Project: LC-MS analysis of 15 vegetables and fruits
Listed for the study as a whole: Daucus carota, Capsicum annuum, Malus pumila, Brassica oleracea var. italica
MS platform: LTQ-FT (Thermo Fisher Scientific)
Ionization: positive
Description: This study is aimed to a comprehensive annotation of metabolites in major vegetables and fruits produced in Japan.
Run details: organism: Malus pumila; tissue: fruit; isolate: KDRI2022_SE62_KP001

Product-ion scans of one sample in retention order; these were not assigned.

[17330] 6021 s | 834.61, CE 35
<pre>
635.33|100
816.65|22
817.57|16
815.30|12
591.37|9
774.04|8
353.15|4
503.45|4
774.68|4
716.29|4
475.41|4
487.59|4
775.81|4
397.10|3
459.31|3
834.52|3
765.24|3
511.72|3
</pre>

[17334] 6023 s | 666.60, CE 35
<pre>
649.63|100
650.45|70
649.02|42
311.45|33
635.57|32
631.18|32
579.23|29
417.17|27
389.53|27
611.47|26
447.39|24
607.43|22
269.29|17
406.98|17
399.08|16
621.54|14
493.34|13
479.39|13
</pre>

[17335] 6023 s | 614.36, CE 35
<pre>
597.40|100
596.61|18
415.32|11
315.10|9
572.28|6
309.38|5
307.35|4
573.48|4
595.37|4
271.15|3
509.48|3
525.53|3
283.20|3
333.47|2
353.18|2
578.81|2
569.52|2
567.86|2
</pre>

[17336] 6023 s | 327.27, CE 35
<pre>
282.23|100
310.24|62
250.27|4
309.17|4
249.57|4
144.84|3
297.29|3
300.38|3
292.33|2
283.30|2
214.09|2
130.84|2
</pre>

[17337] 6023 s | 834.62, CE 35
<pre>
635.43|100
817.44|31
634.61|16
815.82|15
816.83|12
538.62|7
415.47|6
399.31|6
601.95|6
834.79|6
774.64|5
773.41|5
547.57|5
373.62|4
662.49|4
537.52|4
407.34|4
572.86|4
</pre>

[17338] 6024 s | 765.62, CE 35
<pre>
747.43|100
435.43|96
531.49|30
407.27|26
389.36|19
719.39|13
423.43|10
437.41|10
269.13|8
720.83|8
381.38|7
715.48|7
729.83|7
765.77|7
297.24|7
461.42|7
365.25|6
721.50|5
</pre>

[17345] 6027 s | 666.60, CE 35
<pre>
648.29|100
649.20|76
620.19|26
420.64|24
311.39|23
606.48|22
607.77|22
502.93|22
610.49|20
631.29|20
616.83|19
592.53|19
530.60|18
621.28|17
574.31|17
609.76|17
649.91|16
578.66|16
</pre>

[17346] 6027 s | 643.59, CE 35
<pre>
335.45|100
625.67|36
336.41|14
626.64|8
468.92|7
471.39|6
372.19|6
251.22|6
555.38|5
325.12|5
583.81|5
391.29|4
579.58|4
393.33|4
513.48|4
194.89|4
369.49|4
415.46|4
</pre>

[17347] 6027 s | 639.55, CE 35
<pre>
621.45|100
389.24|58
406.79|42
611.47|35
371.29|21
369.25|13
387.17|9
311.35|8
395.25|4
563.49|4
429.94|4
551.29|4
249.24|4
203.14|3
283.26|3
359.19|3
535.97|3
295.47|3
</pre>

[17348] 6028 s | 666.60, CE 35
<pre>
649.39|100
311.29|28
609.38|22
407.16|16
439.32|13
607.49|13
650.36|12
593.37|12
639.99|11
621.50|9
406.42|9
595.76|8
419.42|8
379.56|8
666.73|8
579.47|7
347.05|7
631.41|7
</pre>

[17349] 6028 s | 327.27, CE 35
<pre>
282.25|100
310.21|58
250.21|5
292.26|3
310.98|3
154.86|2
227.74|2
108.98|2
245.84|2
</pre>

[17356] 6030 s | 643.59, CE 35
<pre>
335.34|100
625.57|64
336.55|24
585.39|19
626.30|18
513.19|11
607.59|10
555.56|9
337.44|9
412.32|8
523.42|8
283.20|7
599.49|7
247.62|7
584.44|7
355.30|7
576.22|7
574.69|7
</pre>

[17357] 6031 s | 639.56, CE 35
<pre>
621.46|100
389.37|40
611.49|24
371.19|23
407.20|21
406.59|16
369.34|13
387.24|11
579.42|5
565.36|5
311.51|4
603.34|3
430.26|3
249.19|3
205.00|3
283.33|3
221.11|3
391.10|3
</pre>

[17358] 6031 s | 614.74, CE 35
<pre>
597.28|100
415.32|49
596.52|21
573.30|6
314.95|5
265.03|4
547.41|4
307.36|4
578.91|4
221.00|3
327.34|3
553.50|3
397.21|3
484.50|3
572.38|3
309.07|3
271.13|2
</pre>

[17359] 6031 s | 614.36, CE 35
<pre>
597.25|100
415.22|46
596.16|12
595.53|9
572.29|8
308.44|7
578.48|6
307.34|6
221.03|5
353.03|5
333.32|4
569.75|4
555.29|4
579.37|4
282.41|4
567.75|4
552.98|4
315.06|3
</pre>

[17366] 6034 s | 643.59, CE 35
<pre>
335.37|100
625.46|82
607.24|23
626.60|18
336.43|16
371.24|12
643.72|11
361.20|10
599.11|10
437.59|10
270.96|9
598.37|9
283.71|9
611.28|8
308.48|8
569.32|8
597.62|8
577.89|7
</pre>

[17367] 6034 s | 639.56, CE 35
<pre>
621.53|100
389.26|81
611.46|42
407.07|31
371.24|30
620.75|21
369.30|16
406.40|11
311.32|10
249.13|9
603.58|7
282.98|5
383.24|5
253.18|5
359.25|5
639.29|5
593.57|4
411.53|4
</pre>

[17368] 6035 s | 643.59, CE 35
<pre>
626.48|100
335.39|90
336.46|70
459.30|35
337.55|26
627.40|25
585.69|24
595.16|21
592.99|18
598.91|18
456.23|18
309.40|18
609.34|17
584.25|15
327.22|15
570.50|15
608.47|14
625.80|14
</pre>

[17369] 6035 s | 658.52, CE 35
<pre>
459.23|100
641.33|40
327.41|24
639.82|23
326.45|20
640.58|8
309.05|4
415.36|4
283.29|4
265.01|3
371.31|3
334.39|2
591.23|2
399.72|2
600.01|2
404.88|2
</pre>

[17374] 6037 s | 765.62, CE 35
<pre>
435.44|100
747.53|89
719.46|46
531.35|40
389.40|30
407.41|29
437.40|11
423.40|9
746.59|9
395.45|6
729.74|6
247.30|6
721.40|6
313.30|5
327.30|5
261.30|5
728.86|5
341.38|4
</pre>

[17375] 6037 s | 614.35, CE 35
<pre>
415.19|100
597.49|38
596.72|23
309.07|9
572.30|6
595.53|6
307.53|6
271.17|5
567.84|4
371.16|4
177.01|3
327.01|3
569.71|3
283.34|3
220.91|3
397.47|2
408.06|2
315.15|2
</pre>

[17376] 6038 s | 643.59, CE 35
<pre>
336.43|100
627.70|40
608.34|39
627.02|37
335.24|34
626.31|34
570.25|27
337.49|22
591.07|22
346.34|20
585.63|18
288.96|17
415.41|16
556.54|16
416.41|15
345.53|14
281.34|14
472.68|14
</pre>

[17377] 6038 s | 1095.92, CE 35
<pre>
1077.85|100
997.77|47
828.50|28
567.04|27
961.87|22
1052.67|22
847.71|22
1059.92|21
821.06|21
754.40|21
368.14|21
1009.39|20
465.44|20
924.53|18
1095.78|17
410.47|16
895.70|16
667.75|16
</pre>

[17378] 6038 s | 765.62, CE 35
<pre>
435.36|100
747.58|72
531.47|35
719.54|34
748.59|28
407.34|26
389.37|25
436.43|10
720.51|9
423.41|9
721.58|7
437.40|5
381.30|5
341.27|5
395.51|5
547.50|5
261.12|4
513.41|4
</pre>

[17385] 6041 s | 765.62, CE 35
<pre>
435.39|100
747.57|65
531.46|42
389.49|37
719.58|31
407.42|20
423.53|11
437.50|10
746.72|9
721.30|5
327.13|5
215.25|5
341.35|4
449.47|4
260.93|4
293.17|4
505.58|4
365.51|4
</pre>

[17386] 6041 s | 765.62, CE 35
<pre>
435.32|100
747.53|78
531.49|37
719.44|36
389.35|28
748.57|26
407.35|20
423.40|14
436.45|13
437.53|8
532.54|7
720.53|7
381.39|6
395.52|5
327.27|5
529.64|4
261.26|4
269.26|4
</pre>

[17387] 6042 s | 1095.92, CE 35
<pre>
1078.06|100
1035.74|40
721.71|38
582.92|35
1060.26|35
995.35|32
441.41|30
673.08|27
1059.60|23
844.73|20
1030.51|20
853.51|19
605.08|17
389.67|16
917.23|16
625.03|16
883.53|16
497.52|16
</pre>

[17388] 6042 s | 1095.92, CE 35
<pre>
1078.99|100
1059.66|42
425.34|41
1060.85|38
1078.00|37
643.32|30
852.87|28
426.34|26
748.54|16
503.43|16
1028.66|15
830.82|14
1050.70|14
321.60|14
333.04|13
922.36|13
888.27|12
994.39|12
</pre>

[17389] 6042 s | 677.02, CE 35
<pre>
658.41|100
659.48|66
640.34|40
619.59|33
407.25|31
630.70|29
641.30|28
616.03|28
617.34|25
603.02|24
618.30|19
589.53|14
604.76|14
347.30|14
397.34|13
377.21|13
473.57|13
205.18|12
</pre>

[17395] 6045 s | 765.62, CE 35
<pre>
435.37|100
747.56|79
719.54|38
389.34|34
531.40|32
407.27|28
748.62|16
423.42|12
436.38|9
437.46|8
381.55|6
247.07|6
261.22|6
532.49|5
720.61|5
341.36|5
513.47|5
327.34|5
</pre>

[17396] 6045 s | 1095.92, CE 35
<pre>
1077.30|100
585.52|57
1059.90|42
861.27|36
1080.08|36
983.83|32
695.58|29
860.19|28
965.67|26
425.61|26
389.48|24
769.40|23
900.33|23
843.81|22
947.35|22
1048.97|21
710.85|19
486.25|17
</pre>

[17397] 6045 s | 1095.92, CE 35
<pre>
1078.98|100
1060.76|71
1059.67|54
938.39|38
980.17|34
1077.97|31
652.87|27
994.60|26
1050.81|25
654.64|24
926.76|20
425.66|19
1062.29|19
390.91|18
395.30|16
653.59|16
1008.36|14
454.39|13
</pre>

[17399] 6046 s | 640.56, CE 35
<pre>
622.54|100
621.46|60
389.31|45
371.31|40
406.96|32
612.59|29
407.87|27
390.30|25
369.42|24
611.58|19
594.72|19
333.32|17
372.25|16
282.31|13
387.23|10
188.95|10
249.22|9
311.27|8
</pre>

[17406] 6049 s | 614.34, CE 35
<pre>
415.20|100
597.30|22
596.48|16
595.43|12
572.39|10
307.46|9
327.31|5
306.61|5
283.23|4
371.29|4
526.27|4
221.01|3
505.20|3
567.61|3
333.38|3
397.37|3
396.55|3
564.42|3
</pre>

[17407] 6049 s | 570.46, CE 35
<pre>
371.20|100
553.28|39
552.67|11
265.10|4
551.54|4
283.27|4
327.24|3
177.00|2
221.00|2
</pre>

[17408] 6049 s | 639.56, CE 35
<pre>
622.55|100
621.51|81
389.23|69
390.40|34
406.90|34
371.40|34
611.48|33
612.54|30
594.65|22
282.34|18
388.44|17
407.95|16
333.31|16
369.26|15
387.26|11
249.25|9
372.41|9
406.28|6
</pre>

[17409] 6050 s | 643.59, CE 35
<pre>
626.39|100
336.29|96
335.49|80
609.26|52
627.42|47
337.47|43
598.65|31
584.97|25
459.47|18
523.31|18
497.50|18
327.29|15
423.17|15
415.45|14
505.52|14
612.47|14
553.39|13
582.50|13
</pre>

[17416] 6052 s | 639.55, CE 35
<pre>
622.52|100
621.45|99
389.24|81
282.19|60
406.88|42
594.78|40
611.56|39
371.22|38
612.62|29
390.31|27
407.87|23
333.43|21
369.23|19
387.22|17
249.26|12
372.35|12
594.17|11
370.23|10
</pre>

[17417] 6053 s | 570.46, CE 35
<pre>
371.20|100
553.32|31
552.60|7
551.52|4
177.02|3
327.30|3
283.16|3
264.97|2
353.06|2
</pre>

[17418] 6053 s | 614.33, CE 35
<pre>
415.28|100
597.32|29
596.60|17
595.47|16
572.27|14
309.19|6
307.38|6
306.45|6
305.35|5
325.53|4
332.95|4
371.27|4
540.14|3
572.99|3
265.06|3
220.80|3
508.40|3
292.93|2
</pre>

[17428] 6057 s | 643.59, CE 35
<pre>
335.38|100
625.42|55
336.46|24
309.21|17
643.42|14
555.48|12
598.02|11
523.49|10
583.56|10
422.42|8
626.23|8
469.38|8
597.12|7
348.89|7
371.95|6
353.40|6
411.22|6
514.58|6
</pre>

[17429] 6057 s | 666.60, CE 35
<pre>
649.65|100
311.34|20
593.32|17
607.44|17
415.15|15
633.25|13
625.46|12
389.13|12
611.02|11
501.31|10
337.38|10
611.64|10
579.12|10
648.50|9
621.15|9
535.52|9
623.63|9
593.95|9
</pre>

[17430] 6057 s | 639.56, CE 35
<pre>
621.53|100
389.28|70
406.80|46
611.57|43
371.30|36
620.90|24
369.37|20
387.25|14
583.35|9
249.33|8
373.23|6
565.37|6
283.55|6
430.16|5
189.03|5
603.50|5
596.21|4
563.51|4
</pre>

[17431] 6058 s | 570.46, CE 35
<pre>
371.17|100
553.27|33
552.50|6
177.02|4
551.54|3
283.21|3
327.14|3
265.15|3
</pre>

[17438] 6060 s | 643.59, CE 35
<pre>
335.32|100
625.40|74
336.33|24
554.32|12
416.39|11
626.26|10
445.26|10
583.52|9
607.52|9
284.45|9
555.69|8
379.23|8
337.44|8
373.18|8
543.23|8
597.71|7
381.40|7
410.90|7
</pre>

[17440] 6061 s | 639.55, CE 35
<pre>
621.47|100
389.37|55
406.87|42
611.57|35
371.22|29
388.74|11
387.22|11
369.21|8
249.28|8
373.19|5
311.42|5
579.44|4
583.50|4
433.39|4
188.98|4
353.19|4
405.06|4
205.13|4
</pre>

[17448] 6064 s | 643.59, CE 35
<pre>
335.45|100
625.51|62
336.39|18
308.33|12
626.45|11
607.55|11
643.55|9
325.19|8
555.66|7
459.39|7
255.54|7
583.39|7
221.27|7
293.27|7
340.37|7
343.18|6
393.15|6
195.43|6
</pre>

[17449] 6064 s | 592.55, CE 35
<pre>
574.65|100
592.44|9
330.42|9
575.69|9
</pre>

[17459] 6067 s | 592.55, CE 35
<pre>
574.63|100
575.61|12
330.28|10
592.40|7
338.42|2
313.20|2
</pre>

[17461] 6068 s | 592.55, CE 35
<pre>
575.64|100
574.70|93
330.30|12
592.50|11
576.62|10
331.36|5
313.22|3
295.20|3
</pre>

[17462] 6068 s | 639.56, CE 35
<pre>
621.54|100
389.25|58
611.58|26
371.35|21
406.89|20
369.39|17
620.92|12
186.93|6
249.33|6
373.37|5
204.99|5
387.05|5
430.08|4
622.61|4
335.27|4
283.15|4
406.04|3
603.39|3
</pre>

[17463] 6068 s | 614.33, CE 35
<pre>
415.38|100
597.37|86
596.68|28
595.55|15
572.30|12
307.35|11
308.97|11
578.67|9
568.99|7
283.40|6
332.45|5
275.20|5
327.11|5
333.34|4
585.88|4
388.91|4
265.23|4
582.51|4
</pre>

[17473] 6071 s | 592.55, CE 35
<pre>
574.64|100
330.35|12
575.63|12
592.40|10
</pre>

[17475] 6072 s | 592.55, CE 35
<pre>
574.63|100
575.67|97
330.33|14
592.48|10
331.31|6
576.62|5
</pre>

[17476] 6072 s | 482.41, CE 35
<pre>
283.14|100
465.33|78
464.65|25
177.09|4
</pre>

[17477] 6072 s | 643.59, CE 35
<pre>
336.50|100
626.49|57
627.46|52
335.56|37
608.91|21
393.57|17
581.33|15
567.05|14
309.85|13
458.72|13
586.74|12
459.37|12
598.49|11
481.91|11
371.38|9
399.42|8
549.80|8
585.60|8
</pre>

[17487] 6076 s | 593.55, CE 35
<pre>
575.65|100
574.65|95
330.29|13
593.45|7
331.27|7
576.63|5
</pre>

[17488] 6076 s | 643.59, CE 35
<pre>
335.42|100
336.39|99
585.56|98
626.41|91
627.27|67
337.54|42
577.16|33
309.38|31
327.16|28
598.73|27
286.15|27
609.18|26
459.62|26
589.77|23
313.44|22
570.35|22
398.41|21
447.10|20
</pre>

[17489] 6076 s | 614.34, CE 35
<pre>
415.32|100
596.86|31
597.51|23
595.63|13
307.39|12
572.27|9
309.15|8
509.44|4
371.09|4
220.96|4
308.32|4
567.72|4
553.56|4
331.30|3
327.19|3
554.49|3
564.50|3
397.68|3
</pre>

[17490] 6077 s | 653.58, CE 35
<pre>
383.38|100
635.71|93
401.29|61
634.91|60
369.26|32
599.52|27
389.34|25
201.07|18
373.26|14
355.33|14
229.14|13
406.86|13
593.40|13
579.51|12
333.31|12
218.99|12
439.28|11
186.91|11
</pre>

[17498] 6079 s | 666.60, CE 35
<pre>
649.49|100
311.32|26
399.43|14
607.49|14
406.72|12
389.19|11
312.47|11
431.64|10
632.46|10
405.60|10
445.41|10
611.40|9
599.64|9
586.16|8
622.68|8
551.55|8
507.47|8
635.49|8
</pre>

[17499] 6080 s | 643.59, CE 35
<pre>
626.47|100
335.49|98
336.35|62
627.33|42
193.13|18
600.70|17
358.43|16
643.86|16
309.20|15
488.47|15
546.38|14
337.41|14
582.47|14
608.46|12
529.11|12
292.24|11
431.32|11
408.30|11
</pre>

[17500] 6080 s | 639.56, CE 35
<pre>
622.56|100
621.51|64
371.06|37
389.30|37
611.55|32
612.66|27
406.95|23
594.57|20
372.25|20
333.56|19
390.29|18
282.40|18
369.23|17
388.51|15
408.05|11
249.09|11
387.31|7
335.42|6
</pre>

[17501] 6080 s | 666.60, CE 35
<pre>
650.60|100
407.06|26
649.80|24
651.66|17
632.34|16
622.57|15
311.36|14
626.63|13
417.23|13
372.22|12
310.50|12
623.72|10
640.52|10
398.27|10
492.36|9
438.88|9
415.38|8
633.41|8
</pre>

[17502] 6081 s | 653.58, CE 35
<pre>
635.49|100
383.32|71
634.68|39
401.34|36
201.05|27
369.24|20
439.50|19
371.24|18
389.14|17
355.33|17
333.19|12
265.34|11
323.37|10
327.16|10
611.63|10
285.27|9
219.02|9
443.43|9
</pre>

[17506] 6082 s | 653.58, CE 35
<pre>
635.58|100
383.27|74
634.87|38
389.10|31
401.20|29
355.33|23
265.39|19
443.29|19
599.55|19
439.43|18
215.05|17
373.27|15
201.17|15
407.14|14
371.48|12
341.17|11
333.24|11
229.15|10
</pre>

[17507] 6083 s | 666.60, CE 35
<pre>
650.27|100
633.13|13
601.58|12
613.55|9
310.29|8
311.31|8
445.27|8
619.47|8
211.55|8
249.15|7
353.13|7
610.62|7
594.52|7
453.18|7
312.27|7
651.04|6
643.87|6
487.13|6
</pre>

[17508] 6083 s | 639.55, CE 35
<pre>
622.58|100
621.54|79
389.37|42
612.54|40
390.32|29
282.37|28
594.77|27
611.56|25
406.76|23
369.21|22
407.98|19
371.34|18
372.33|17
388.73|14
333.46|12
369.99|8
249.40|6
311.26|5
</pre>

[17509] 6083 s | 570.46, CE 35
<pre>
371.21|100
553.34|45
551.64|9
552.59|8
177.09|4
265.20|4
327.37|2
283.13|2
220.96|2
</pre>

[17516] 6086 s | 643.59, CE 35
<pre>
335.39|100
625.46|64
336.46|24
597.26|14
569.51|14
543.62|12
308.37|10
549.30|10
599.63|9
391.52|9
439.55|9
410.62|8
479.67|8
407.33|8
581.54|7
585.74|7
434.50|7
607.46|7
</pre>

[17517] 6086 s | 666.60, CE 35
<pre>
649.81|100
649.07|30
389.29|20
607.54|13
336.75|11
463.12|10
621.56|10
493.42|9
415.31|9
533.69|9
311.38|8
417.17|7
397.44|7
519.62|7
373.01|7
625.49|7
235.19|6
467.56|6
</pre>

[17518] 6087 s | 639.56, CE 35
<pre>
621.53|100
622.61|84
389.26|47
406.98|32
390.27|29
371.29|28
282.31|27
611.58|25
333.33|16
369.23|16
612.51|16
594.64|15
372.32|12
387.04|9
408.09|7
373.42|7
391.23|6
388.45|6
</pre>

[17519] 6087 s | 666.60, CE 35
<pre>
650.66|100
649.73|34
389.22|19
633.70|17
406.96|14
390.34|12
651.63|11
612.27|10
399.28|10
267.12|10
311.32|9
601.56|9
622.97|9
462.32|9
621.28|8
369.32|8
205.17|7
643.90|7
</pre>

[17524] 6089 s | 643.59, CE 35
<pre>
335.26|100
625.78|47
624.81|26
336.49|26
594.26|15
397.21|14
607.49|14
253.16|12
455.26|10
308.65|10
598.57|10
435.37|9
379.06|9
343.14|9
613.66|8
584.22|8
565.31|8
566.02|8
</pre>
